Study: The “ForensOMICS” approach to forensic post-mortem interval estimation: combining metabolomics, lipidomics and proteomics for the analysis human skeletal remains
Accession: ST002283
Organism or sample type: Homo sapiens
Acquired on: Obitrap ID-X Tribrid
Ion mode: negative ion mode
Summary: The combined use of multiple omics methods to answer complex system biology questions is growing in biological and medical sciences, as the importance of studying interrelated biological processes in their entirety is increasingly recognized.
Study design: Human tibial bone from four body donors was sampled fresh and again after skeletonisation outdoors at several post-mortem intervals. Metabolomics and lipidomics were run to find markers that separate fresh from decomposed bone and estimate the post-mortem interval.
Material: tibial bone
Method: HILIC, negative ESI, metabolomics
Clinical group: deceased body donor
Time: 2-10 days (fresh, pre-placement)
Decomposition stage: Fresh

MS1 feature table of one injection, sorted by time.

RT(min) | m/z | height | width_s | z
10.09 | 684.604 | 8.1e4 | 5 | -
10.10 | 1023.806 | 3.9e4 | 13 | 1
10.10 | 1015.692 | 3.2e4 | 8 | -
10.11 | 756.462 | 1.2e5 | 73 | -
10.11 | 738.660 | 9.0e4 | 5 | 1
10.11 | 685.608 | 6.0e4 | 6 | -
10.11 | 951.715 | 5.6e4 | 8 | -
10.12 | 658.589 | 1.0e5 | 4 | 1
10.13 | 690.638 | 6.5e4 | 6 | 1
10.15 | 915.726 | 9.2e4 | 13 | 1
10.15 | 702.615 | 4.6e4 | 4 | 1
10.16 | 893.706 | 3.5e4 | 13 | -
10.17 | 981.790 | 4.4e4 | 14 | -
10.18 | 909.687 | 5.3e4 | 11 | -
10.19 | 700.599 | 8.3e4 | 5 | 1
10.19 | 774.625 | 6.4e4 | 5 | 1
10.19 | 810.575 | 6.3e4 | 4 | 1
10.19 | 816.592 | 5.5e4 | 3 | -
10.19 | 777.589 | 5.5e4 | 6 | -
10.19 | 742.654 | 4.5e4 | 6 | 1
10.19 | 654.594 | 4.2e4 | 5 | -
10.19 | 995.765 | 3.5e4 | 7 | 1
10.19 | 702.807 | 3.4e4 | 9 | -
10.19 | 716.537 | 3.2e4 | 5 | -
10.19 | 870.632 | 3.1e4 | 16 | -
10.20 | 719.628 | 8.1e4 | 5 | 1
10.20 | 634.610 | 5.7e4 | 6 | 1
10.20 | 1007.808 | 3.4e4 | 13 | -
10.20 | 936.708 | 3.3e4 | 9 | -
10.20 | 910.689 | 3.2e4 | 14 | -
10.20 | 714.538 | 3.0e4 | 5 | -
10.21 | 520.908 | 8.3e4 | 17 | -
10.21 | 803.598 | 6.7e4 | 6 | 1
10.21 | 881.705 | 4.7e4 | 9 | 1
10.21 | 738.576 | 3.6e4 | 4 | -
10.21 | 746.595 | 3.1e4 | 6 | -
10.21 | 447.907 | 3.1e4 | 27 | -
10.22 | 937.708 | 3.4e4 | 10 | -
10.23 | 424.909 | 6.0e4 | 138 | -
10.23 | 712.836 | 4.9e4 | 13 | -
10.24 | 867.632 | 6.8e4 | 17 | -
10.24 | 430.926 | 4.1e4 | 18 | -
10.24 | 974.663 | 3.1e4 | 11 | -
10.25 | 498.846 | 5.5e4 | 13 | -
10.25 | 566.833 | 4.5e4 | 11 | -
10.25 | 971.753 | 4.2e4 | 15 | 1
10.25 | 1064.838 | 2.9e4 | 5 | -
10.25 | 531.371 | 2.9e4 | 27 | -
10.26 | 757.461 | 6.7e4 | 44 | -
10.26 | 572.849 | 5.7e4 | 13 | -
10.26 | 718.853 | 4.0e4 | 10 | -
10.26 | 827.584 | 3.1e4 | 13 | -
10.27 | 953.761 | 1.1e5 | 10 | 1
10.27 | 980.780 | 7.6e4 | 13 | -
10.27 | 439.282 | 3.7e4 | 13 | -
10.28 | 436.875 | 1.0e5 | 16 | -
10.28 | 504.863 | 7.9e4 | 14 | -
10.28 | 634.820 | 4.2e4 | 10 | -
10.28 | 706.819 | 3.7e4 | 11 | -
10.28 | 780.823 | 3.2e4 | 11 | -
10.29 | 368.245 | 7.0e4 | 24 | -
10.29 | 993.754 | 4.1e4 | 7 | 1
10.29 | 438.872 | 3.9e4 | 12 | -
10.29 | 640.837 | 3.8e4 | 9 | -
10.29 | 1063.833 | 2.9e4 | 26 | -
10.30 | 650.866 | 6.9e4 | 13 | -
10.30 | 356.922 | 4.7e4 | 81 | -
10.30 | 588.895 | 4.5e4 | 13 | -
10.30 | 430.858 | 4.5e4 | 14 | -
10.30 | 560.884 | 4.0e4 | 11 | -
10.30 | 411.269 | 3.3e4 | 17 | -
10.30 | 650.367 | 2.9e4 | 40 | -
10.31 | 644.849 | 9.2e4 | 14 | -
10.31 | 510.879 | 4.4e4 | 13 | -
10.31 | 782.685 | 4.0e4 | 5 | 1
10.32 | 823.540 | 6.4e4 | 65 | -
10.32 | 900.695 | 3.6e4 | 11 | -
10.33 | 897.692 | 1.5e5 | 11 | 1
10.36 | 927.714 | 4.9e4 | 10 | -
10.37 | 752.675 | 3.2e4 | 5 | 1
10.39 | 1037.819 | 1.3e5 | 15 | 1
10.39 | 838.615 | 1.2e5 | 13 | -
10.39 | 895.579 | 6.8e4 | 19 | -
10.39 | 1061.828 | 6.2e4 | 9 | -
10.39 | 1044.700 | 6.2e4 | 9 | -
10.39 | 1149.875 | 2.9e4 | 13 | -
10.40 | 1102.875 | 1.1e5 | 7 | -
10.40 | 704.654 | 1.0e5 | 5 | 1
10.40 | 710.620 | 6.9e4 | 5 | -
10.40 | 867.589 | 5.5e4 | 9 | -
10.40 | 446.261 | 4.7e4 | 12 | -
10.41 | 726.659 | 7.1e4 | 5 | 1
10.42 | 913.605 | 1.1e5 | 11 | -
10.42 | 896.581 | 4.6e4 | 11 | -
10.42 | 735.543 | 3.3e4 | 12 | 1
10.43 | 1027.740 | 6.1e4 | 8 | -
10.43 | 957.646 | 3.9e4 | 11 | -
10.43 | 731.595 | 3.9e4 | 4 | -
10.43 | 951.405 | 3.4e4 | 2 | -
10.43 | 968.212 | 3.3e4 | 4 | -
10.43 | 1011.714 | 3.3e4 | 8 | -
10.44 | 937.763 | 1.1e5 | 14 | 1
10.44 | 938.629 | 1.1e5 | 21 | 1
10.44 | 866.590 | 9.5e4 | 89 | -
10.44 | 692.618 | 8.2e4 | 5 | 1
10.44 | 756.670 | 6.7e4 | 5 | 1
10.44 | 964.785 | 6.1e4 | 18 | 1
10.44 | 824.542 | 5.2e4 | 9 | -
10.44 | 793.608 | 4.6e4 | 37 | -
10.44 | 1017.708 | 3.4e4 | 12 | 1
10.44 | 1015.814 | 3.2e4 | 10 | -
10.45 | 759.613 | 6.5e4 | 6 | -
10.45 | 914.604 | 6.2e4 | 13 | -
10.45 | 835.652 | 4.2e4 | 21 | -
10.45 | 758.463 | 3.7e4 | 5 | -
10.45 | 883.599 | 3.4e4 | 18 | -
10.45 | 908.641 | 3.2e4 | 10 | -
10.46 | 956.648 | 1.0e5 | 20 | -
10.46 | 730.552 | 7.6e4 | 5 | 1
10.46 | 860.698 | 6.3e4 | 4 | 1
10.46 | 738.657 | 3.9e4 | 5 | -
10.46 | 765.628 | 3.0e4 | 4 | -
10.47 | 788.641 | 1.2e5 | 5 | 1
10.47 | 760.612 | 9.7e4 | 6 | 1
10.47 | 942.809 | 8.7e4 | 7 | 1
10.47 | 668.610 | 8.3e4 | 6 | 1
10.47 | 972.659 | 6.7e4 | 11 | -
10.47 | 728.554 | 6.6e4 | 5 | 1
10.47 | 997.683 | 6.1e4 | 8 | -
10.47 | 694.419 | 4.9e4 | 2 | -
10.47 | 1073.728 | 2.9e4 | 12 | -
10.48 | 752.591 | 8.2e4 | 5 | 1
10.48 | 699.839 | 6.5e4 | 6 | 1
10.48 | 1028.742 | 3.6e4 | 12 | -
10.49 | 830.607 | 1.0e5 | 5 | 1
10.49 | 707.610 | 6.0e4 | 4 | 1
10.49 | 778.593 | 4.3e4 | 10 | -
10.49 | 995.809 | 3.8e4 | 10 | 1
10.49 | 1150.877 | 3.0e4 | 9 | -
10.50 | 792.608 | 1.1e5 | 11 | -
10.50 | 689.483 | 6.7e4 | 5 | -
10.50 | 1120.886 | 3.7e4 | 11 | 1
10.50 | 747.598 | 3.7e4 | 9 | -
10.50 | 1191.922 | 3.6e4 | 9 | 1
10.50 | 834.655 | 1.1e5 | 14 | -
10.50 | 981.673 | 4.7e4 | 14 | -
10.50 | 1077.838 | 3.8e4 | 8 | -
10.50 | 1086.748 | 3.6e4 | 9 | 1
10.50 | 758.463 | 3.5e4 | 9 | -
10.50 | 832.655 | 3.2e4 | 15 | -
10.50 | 965.739 | 3.1e4 | 21 | -
10.51 | 1021.824 | 1.1e5 | 14 | 1
10.54 | 677.549 | 1.3e5 | 5 | 1
10.55 | 692.654 | 5.4e4 | 5 | 1
10.55 | 917.742 | 1.1e5 | 10 | 1
10.57 | 910.719 | 4.5e4 | 6 | 1
10.58 | 666.638 | 4.7e4 | 5 | -
10.58 | 937.723 | 4.0e4 | 4 | -
10.60 | 993.772 | 3.1e4 | 17 | 1
10.61 | 938.727 | 3.1e4 | 9 | -
10.62 | 717.568 | 3.5e4 | 5 | -
10.63 | 973.768 | 6.2e4 | 11 | 1
10.63 | 766.690 | 4.7e4 | 6 | 1
10.66 | 686.620 | 1.2e5 | 5 | 1
10.66 | 713.639 | 3.6e4 | 4 | -
10.67 | 899.708 | 3.9e4 | 13 | 1
10.68 | 832.563 | 1.2e5 | 39 | -
10.68 | 740.675 | 9.5e4 | 5 | 1
10.68 | 967.756 | 5.1e4 | 31 | -
10.69 | 798.508 | 5.5e4 | 61 | -
10.69 | 770.685 | 4.3e4 | 4 | 1
10.69 | 839.615 | 4.2e4 | 23 | -
10.69 | 1002.653 | 2.9e4 | 9 | -
10.70 | 909.733 | 9.8e4 | 12 | 1
10.71 | 738.659 | 2.9e4 | 4 | 1
10.72 | 692.654 | 5.5e4 | 6 | 1
10.73 | 725.639 | 7.6e4 | 5 | 1
10.73 | 776.635 | 4.9e4 | 5 | 1
10.82 | 1011.782 | 1.5e5 | 18 | 1
10.82 | 570.843 | 6.3e4 | 87 | -
10.82 | 1004.771 | 3.2e4 | 4 | -
10.83 | 797.506 | 9.6e4 | 76 | -
10.83 | 955.745 | 4.5e4 | 10 | -
10.83 | 799.505 | 3.4e4 | 33 | -
10.86 | 977.755 | 1.0e5 | 16 | -
10.87 | 954.742 | 1.2e5 | 16 | -
10.87 | 989.791 | 9.1e4 | 43 | -
10.87 | 917.741 | 4.6e4 | 7 | 1
10.88 | 877.553 | 4.9e4 | 36 | -
10.89 | 756.545 | 9.2e4 | 38 | 1
10.89 | 878.555 | 4.5e4 | 23 | -
10.89 | 818.722 | 3.4e4 | 5 | -
10.89 | 1013.793 | 5.2e4 | 17 | 1
10.91 | 492.897 | 4.6e4 | 90 | -
10.92 | 784.700 | 6.0e4 | 6 | 1
10.92 | 844.736 | 5.6e4 | 5 | 1
10.92 | 833.563 | 5.2e4 | 34 | -
10.92 | 754.690 | 4.9e4 | 6 | -
10.92 | 968.759 | 3.4e4 | 30 | -
10.94 | 774.672 | 3.0e4 | 5 | -
